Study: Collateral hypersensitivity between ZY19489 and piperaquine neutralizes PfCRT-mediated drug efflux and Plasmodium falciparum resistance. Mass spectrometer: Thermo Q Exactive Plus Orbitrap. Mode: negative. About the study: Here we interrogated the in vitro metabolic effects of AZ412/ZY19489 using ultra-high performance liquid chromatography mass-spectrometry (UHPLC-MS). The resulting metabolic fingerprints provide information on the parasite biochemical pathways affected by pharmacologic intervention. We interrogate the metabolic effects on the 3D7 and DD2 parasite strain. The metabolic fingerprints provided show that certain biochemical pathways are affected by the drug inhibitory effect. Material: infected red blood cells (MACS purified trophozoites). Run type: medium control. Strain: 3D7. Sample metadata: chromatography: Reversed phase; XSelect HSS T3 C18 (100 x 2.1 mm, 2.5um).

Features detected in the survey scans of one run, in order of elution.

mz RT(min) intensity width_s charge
317.201 18.61 1.2e5 11 -
473.324 18.61 8.9e4 5 -
358.224 18.62 2.8e5 25 -
525.356 18.62 2.7e5 6 1
425.340 18.62 2.5e5 7 1
470.325 18.62 2.4e5 5 1
403.231 18.62 2.3e5 7 1
606.366 18.62 1.9e5 4 1
256.192 18.62 1.9e5 6 1
542.382 18.62 1.7e5 4 1
361.199 18.62 9.7e4 7 -
289.145 18.62 7.3e4 6 -
527.371 18.62 7.1e4 6 -
537.308 18.62 6.6e4 4 -
404.228 18.63 5.1e5 6 1
279.149 18.63 3.3e5 6 1
597.414 18.63 2.8e5 4 1
349.197 18.63 2.6e5 5 -
534.308 18.63 2.3e5 5 1
374.217 18.63 9.7e4 7 -
551.335 18.63 8.6e4 4 -
327.266 18.63 7.6e4 7 -
595.398 18.63 7.0e4 5 -
286.167 18.64 6.3e5 7 1
428.314 18.65 1.9e5 9 1
294.245 18.65 8.8e4 8 -
367.297 18.66 5.3e5 7 1
250.182 18.66 1.4e5 33 -
428.350 18.66 1.0e5 7 -
469.366 18.67 2.3e5 8 1
354.193 18.67 1.7e5 7 1
352.214 18.68 2.6e5 10 1
337.287 18.68 1.8e5 6 1
295.240 18.68 1.0e5 6 -
321.183 18.68 6.5e4 6 -
445.322 18.68 6.3e4 7 -
369.240 18.69 4.2e5 7 1
401.339 18.69 2.2e5 12 1
348.201 18.69 1.5e5 9 -
356.209 18.70 5.4e5 8 1
254.213 18.70 8.6e4 5 -
347.205 18.70 6.6e4 5 -
342.193 18.71 1.7e5 26 1
344.209 18.71 1.2e5 40 -
277.145 18.71 7.0e4 5 -
458.406 18.71 6.1e4 36 -
256.156 18.72 6.6e5 8 1
332.165 18.72 3.3e5 20 1
320.164 18.72 1.3e5 22 -
402.206 18.72 6.6e4 7 -
343.261 18.73 7.5e5 7 1
362.198 18.75 3.2e5 7 1
319.216 18.75 2.2e5 7 1
404.282 18.75 1.6e5 7 1
396.296 18.75 8.0e4 7 -
267.208 18.76 3.4e5 6 1
347.211 18.76 2.1e5 8 1
292.133 18.76 6.7e4 6 -
284.151 18.77 3.3e5 6 1
330.193 18.77 1.2e5 31 -
318.166 18.77 9.4e4 15 -
295.156 18.77 7.6e4 7 -
355.298 18.77 6.8e4 32 -
255.172 18.78 1.4e5 7 -
299.198 18.78 1.1e5 12 -
278.141 18.78 1.0e5 6 -
346.167 18.78 9.1e4 7 -
327.266 18.78 9.0e4 7 -
356.228 18.78 6.2e4 28 -
312.219 18.79 6.3e5 13 1
294.208 18.79 2.0e5 6 1
264.161 18.79 1.6e5 12 1
353.050 18.79 1.3e5 9 -
335.199 18.79 1.0e5 7 -
269.188 18.79 8.1e4 14 -
361.191 18.79 7.6e4 19 -
522.356 18.79 6.8e4 10 -
253.145 18.80 2.1e5 7 1
291.172 18.80 1.5e5 6 -
336.183 18.80 1.3e5 22 -
312.974 18.80 7.4e4 4 -
343.225 18.81 9.6e4 49 -
302.154 18.81 8.2e4 9 -
338.175 18.81 7.2e4 8 -
385.308 18.82 5.7e5 6 1
331.180 18.82 3.6e5 12 1
566.455 18.82 2.0e5 6 1
427.355 18.82 1.3e5 6 1
389.259 18.82 8.0e4 7 -
371.292 18.82 7.4e4 8 -
305.188 18.82 7.0e4 15 -
342.302 18.83 6.9e5 6 1
413.303 18.83 6.4e5 6 1
332.201 18.83 1.1e5 6 -
378.191 18.83 1.0e5 10 -
471.381 18.83 8.6e4 8 -
392.176 18.83 8.2e4 8 -
354.302 18.83 8.1e4 8 -
352.287 18.83 6.7e4 5 -
325.178 18.83 6.5e4 10 -
